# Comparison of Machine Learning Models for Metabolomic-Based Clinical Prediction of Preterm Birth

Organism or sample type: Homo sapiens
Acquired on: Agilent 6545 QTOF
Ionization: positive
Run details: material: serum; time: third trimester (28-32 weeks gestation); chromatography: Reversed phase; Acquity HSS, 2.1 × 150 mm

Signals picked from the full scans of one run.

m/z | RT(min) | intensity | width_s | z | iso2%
219.054 | 3.42 | 2.9e3 | 3 | - | -
569.290 | 3.42 | 1.9e3 | 4 | - | -
111.043 | 3.42 | 1.5e3 | 4 | - | -
117.091 | 3.42 | 1.3e3 | 2 | - | -
87.028 | 3.42 | 1.3e3 | 4 | - | -
145.016 | 3.42 | 9.4e2 | 3 | - | -
293.146 | 3.43 | 5.3e3 | 6 | 1 | -
144.101 | 3.43 | 2.2e3 | 2 | - | -
173.019 | 3.43 | 1.4e3 | 4 | - | -
167.002 | 3.43 | 1.4e3 | 4 | - | -
172.133 | 3.43 | 9.6e2 | 3 | - | -
126.091 | 3.43 | 8.1e2 | 3 | - | -
307.161 | 3.43 | 9.4e2 | 7 | - | -
130.526 | 3.43 | 8.1e2 | 5 | - | -
151.038 | 3.43 | 7.6e2 | 5 | - | -
117.102 | 3.44 | 2.3e3 | 3 | - | -
221.169 | 3.44 | 1.1e3 | 4 | - | -
271.078 | 3.44 | 9.3e2 | 6 | - | -
346.174 | 3.44 | 8.5e2 | 3 | - | -
183.062 | 3.45 | 5.6e3 | 8 | - | -
295.157 | 3.45 | 2.2e3 | 5 | 2 | -
241.154 | 3.45 | 1.2e3 | 4 | - | -
478.250 | 3.45 | 2.8e3 | 7 | 1 | -
200.127 | 3.45 | 2.5e3 | 3 | - | -
91.054 | 3.45 | 2.1e3 | 3 | - | -
247.115 | 3.45 | 8.0e2 | 9 | - | -
462.219 | 3.45 | 7.7e2 | 9 | - | -
143.072 | 3.46 | 4.9e3 | 3 | - | -
130.064 | 3.46 | 4.4e3 | 4 | 1 | -
249.060 | 3.46 | 3.8e3 | 4 | - | -
589.307 | 3.46 | 3.6e3 | 2 | 1 | -
323.156 | 3.46 | 1.6e3 | 4 | - | -
195.063 | 3.46 | 1.4e3 | 5 | - | -
243.045 | 3.46 | 8.5e2 | 6 | - | -
394.232 | 3.46 | 4.5e3 | 7 | 1 | -
117.057 | 3.46 | 3.5e3 | 4 | - | -
142.065 | 3.46 | 2.7e3 | 4 | - | -
302.146 | 3.46 | 2.5e3 | 3 | - | -
160.075 | 3.46 | 2.3e3 | 4 | - | -
115.054 | 3.46 | 2.1e3 | 4 | - | -
379.182 | 3.46 | 1.4e3 | 4 | - | -
543.293 | 3.46 | 1.0e3 | 6 | - | -
447.132 | 3.46 | 1.0e3 | 3 | - | -
203.053 | 3.47 | 4.2e3 | 5 | - | -
257.099 | 3.47 | 3.0e3 | 7 | - | -
289.048 | 3.47 | 1.8e3 | 4 | 1 | -
432.220 | 3.47 | 1.2e3 | 2 | - | -
635.323 | 3.47 | 9.5e2 | 4 | - | -
122.026 | 3.47 | 8.9e2 | 5 | - | -
492.230 | 3.47 | 8.2e2 | 3 | - | -
431.225 | 3.48 | 5.4e3 | 3 | - | -
266.099 | 3.48 | 1.7e3 | 3 | - | -
270.097 | 3.48 | 1.5e3 | 4 | - | -
238.106 | 3.48 | 1.4e3 | 5 | - | -
301.124 | 3.48 | 2.3e3 | 5 | - | -
346.180 | 3.48 | 1.7e3 | 3 | - | -
515.281 | 3.48 | 1.6e3 | 3 | 1 | -
315.140 | 3.48 | 1.0e3 | 12 | - | -
206.079 | 3.49 | 9.6e2 | 3 | - | -
372.188 | 3.50 | 5.6e3 | 14 | 1 | -
299.111 | 3.50 | 8.4e2 | 9 | - | -
136.073 | 3.50 | 2.3e3 | 4 | - | -
200.090 | 3.50 | 2.1e3 | 5 | - | -
464.235 | 3.50 | 1.9e3 | 4 | 1 | -
289.124 | 3.51 | 4.7e3 | 4 | 1 | -
197.128 | 3.51 | 2.2e3 | 5 | - | -
172.052 | 3.51 | 3.1e3 | 3 | - | -
174.049 | 3.51 | 9.5e2 | 3 | - | -
259.114 | 3.52 | 1.3e3 | 12 | - | -
281.112 | 3.52 | 1.1e3 | 4 | - | -
240.122 | 3.52 | 2.6e3 | 5 | - | -
189.123 | 3.52 | 2.3e3 | 3 | - | -
237.159 | 3.52 | 1.3e3 | 3 | - | -
209.137 | 3.52 | 1.0e3 | 3 | - | -
262.104 | 3.52 | 9.2e2 | 4 | - | -
445.240 | 3.53 | 4.8e3 | 8 | 1 | -
233.062 | 3.53 | 2.0e3 | 3 | - | -
199.156 | 3.53 | 1.2e3 | 4 | - | -
111.080 | 3.53 | 8.6e2 | 5 | - | -
173.107 | 3.53 | 1.1e3 | 3 | - | -
258.108 | 3.53 | 9.8e2 | 5 | - | -
177.050 | 3.53 | 9.5e2 | 5 | - | -
168.064 | 3.53 | 7.5e2 | 5 | - | -
153.090 | 3.54 | 1.2e3 | 4 | - | -
102.091 | 3.54 | 1.2e3 | 4 | - | -
115.075 | 3.54 | 1.0e3 | 4 | - | -
255.083 | 3.54 | 8.8e2 | 9 | - | -
320.164 | 3.54 | 7.6e2 | 10 | - | -
506.245 | 3.55 | 4.6e3 | 9 | 1 | -
291.132 | 3.56 | 1.1e3 | 7 | - | -
404.214 | 3.56 | 3.3e3 | 7 | 1 | -
113.059 | 3.56 | 3.3e3 | 4 | 1 | -
432.209 | 3.56 | 3.3e3 | 6 | 1 | -
337.172 | 3.56 | 1.6e3 | 5 | 1 | -
167.068 | 3.56 | 1.1e3 | 5 | - | -
242.106 | 3.56 | 1.1e3 | 7 | - | -
319.162 | 3.57 | 4.0e3 | 10 | - | -
327.078 | 3.57 | 1.1e3 | 3 | - | -
150.044 | 3.57 | 1.0e3 | 3 | - | -
226.015 | 3.57 | 8.6e2 | 4 | - | -
169.017 | 3.57 | 5.2e3 | 4 | 1 | -
121.088 | 3.57 | 4.8e3 | 3 | - | -
251.175 | 3.57 | 3.9e3 | 3 | 1 | -
105.525 | 3.57 | 3.1e3 | 4 | - | -
299.145 | 3.57 | 3.1e3 | 4 | 1 | -
153.052 | 3.57 | 3.0e3 | 3 | - | -
305.096 | 3.57 | 1.7e3 | 3 | - | -
131.036 | 3.57 | 1.6e3 | 4 | - | -
126.091 | 3.57 | 1.4e3 | 3 | - | -
210.043 | 3.57 | 1.1e3 | 4 | - | -
261.064 | 3.57 | 1.1e3 | 4 | - | -
582.297 | 3.57 | 9.4e2 | 3 | - | -
240.158 | 3.57 | 9.2e2 | 3 | - | -
193.045 | 3.57 | 7.8e2 | 4 | - | -
543.286 | 3.58 | 2.1e3 | 4 | 1 | -
448.240 | 3.58 | 1.5e3 | 5 | 1 | -
96.520 | 3.58 | 1.2e3 | 3 | - | -
103.590 | 3.58 | 8.0e2 | 3 | - | -
148.112 | 3.58 | 1.9e3 | 4 | - | -
410.227 | 3.58 | 1.5e3 | 6 | - | -
165.138 | 3.58 | 1.3e3 | 3 | - | -
545.292 | 3.59 | 2.0e3 | 6 | 1 | -
617.313 | 3.59 | 1.4e3 | 12 | - | -
298.125 | 3.59 | 9.4e2 | 4 | - | -
222.079 | 3.59 | 8.8e2 | 10 | - | -
245.099 | 3.60 | 5.6e3 | 8 | 1 | -
225.073 | 3.60 | 3.9e3 | 5 | - | -
345.150 | 3.60 | 3.1e3 | 6 | 1 | -
158.117 | 3.60 | 2.9e3 | 3 | - | -
159.065 | 3.60 | 1.6e3 | 3 | - | -
200.127 | 3.60 | 1.4e3 | 4 | - | -
211.057 | 3.61 | 1.1e3 | 4 | - | -
182.080 | 3.61 | 3.7e3 | 4 | - | -
132.102 | 3.61 | 1.6e3 | 4 | - | -
243.119 | 3.61 | 1.4e3 | 13 | 1 | -
212.089 | 3.61 | 7.9e2 | 5 | - | -
303.140 | 3.62 | 3.6e3 | 5 | 1 | -
239.088 | 3.62 | 1.9e3 | 7 | 1 | -
168.099 | 3.62 | 1.6e3 | 4 | - | -
180.099 | 3.62 | 1.2e3 | 5 | - | -
263.079 | 3.62 | 1.1e3 | 6 | - | -
208.094 | 3.62 | 1.7e3 | 4 | - | -
259.078 | 3.62 | 1.5e3 | 3 | - | -
275.135 | 3.62 | 1.5e3 | 9 | - | -
154.084 | 3.62 | 1.1e3 | 4 | - | -
194.079 | 3.62 | 1.0e3 | 8 | - | -
189.123 | 3.63 | 3.0e3 | 3 | 1 | -
244.154 | 3.63 | 9.2e2 | 3 | - | -
316.211 | 3.63 | 9.1e2 | 3 | - | -
437.224 | 3.64 | 7.7e2 | 3 | - | -
208.133 | 3.65 | 2.4e3 | 3 | - | -
204.060 | 3.66 | 8.1e2 | 5 | - | -
125.535 | 3.66 | 1.3e3 | 4 | - | -
171.099 | 3.66 | 1.2e3 | 4 | - | -
96.080 | 3.67 | 2.3e3 | 4 | - | -
76.523 | 3.67 | 2.2e3 | 3 | - | -
133.065 | 3.67 | 2.2e3 | 3 | - | -
413.214 | 3.67 | 2.1e3 | 6 | - | -
153.578 | 3.67 | 1.6e3 | 3 | - | -
311.127 | 3.67 | 1.5e3 | 3 | - | -
214.015 | 3.67 | 1.1e3 | 3 | - | -
239.070 | 3.67 | 9.3e2 | 3 | - | -
122.546 | 3.67 | 7.7e2 | 6 | - | -
102.091 | 3.67 | 3.7e3 | 5 | - | -
117.549 | 3.67 | 3.1e3 | 4 | - | -
124.007 | 3.67 | 1.2e3 | 4 | - | -
106.041 | 3.67 | 8.2e2 | 4 | - | -
234.109 | 3.68 | 2.0e3 | 4 | - | -
155.154 | 3.68 | 1.2e3 | 5 | - | -
97.537 | 3.68 | 1.0e3 | 4 | - | -
90.976 | 3.68 | 8.8e2 | 17 | - | -
158.096 | 3.68 | 2.3e3 | 6 | 1 | -
184.097 | 3.69 | 1.1e3 | 3 | - | -
172.096 | 3.69 | 1.1e3 | 4 | - | -
408.243 | 3.69 | 7.6e2 | 16 | - | -
573.312 | 3.69 | 2.6e3 | 5 | 1 | -
344.156 | 3.70 | 1.5e3 | 3 | - | -
595.294 | 3.71 | 7.8e2 | 6 | 1 | -
300.201 | 3.71 | 4.3e3 | 3 | 1 | -
283.174 | 3.71 | 2.7e3 | 3 | 1 | -
259.114 | 3.72 | 4.4e3 | 3 | 1 | -
200.164 | 3.72 | 1.1e3 | 3 | - | -
254.160 | 3.72 | 9.8e2 | 5 | - | -
213.109 | 3.72 | 4.7e3 | 5 | 1 | -
209.137 | 3.72 | 2.8e3 | 3 | - | -
161.064 | 3.72 | 1.5e3 | 3 | - | -
238.104 | 3.72 | 1.5e3 | 4 | - | -
255.085 | 3.72 | 1.0e3 | 8 | - | -
110.536 | 3.72 | 8.0e2 | 4 | - | -
95.085 | 3.73 | 5.3e3 | 3 | - | -
207.062 | 3.73 | 2.5e3 | 6 | - | -
81.017 | 3.73 | 1.9e3 | 3 | - | -
122.046 | 3.73 | 1.8e3 | 4 | - | -
163.073 | 3.73 | 1.6e3 | 4 | - | -
225.042 | 3.73 | 2.3e3 | 4 | - | -
169.086 | 3.73 | 1.9e3 | 3 | - | -
131.049 | 3.73 | 1.3e3 | 4 | - | -
187.096 | 3.73 | 1.2e3 | 8 | - | -
394.232 | 3.73 | 1.1e3 | 9 | - | -
335.157 | 3.73 | 1.1e3 | 4 | - | -
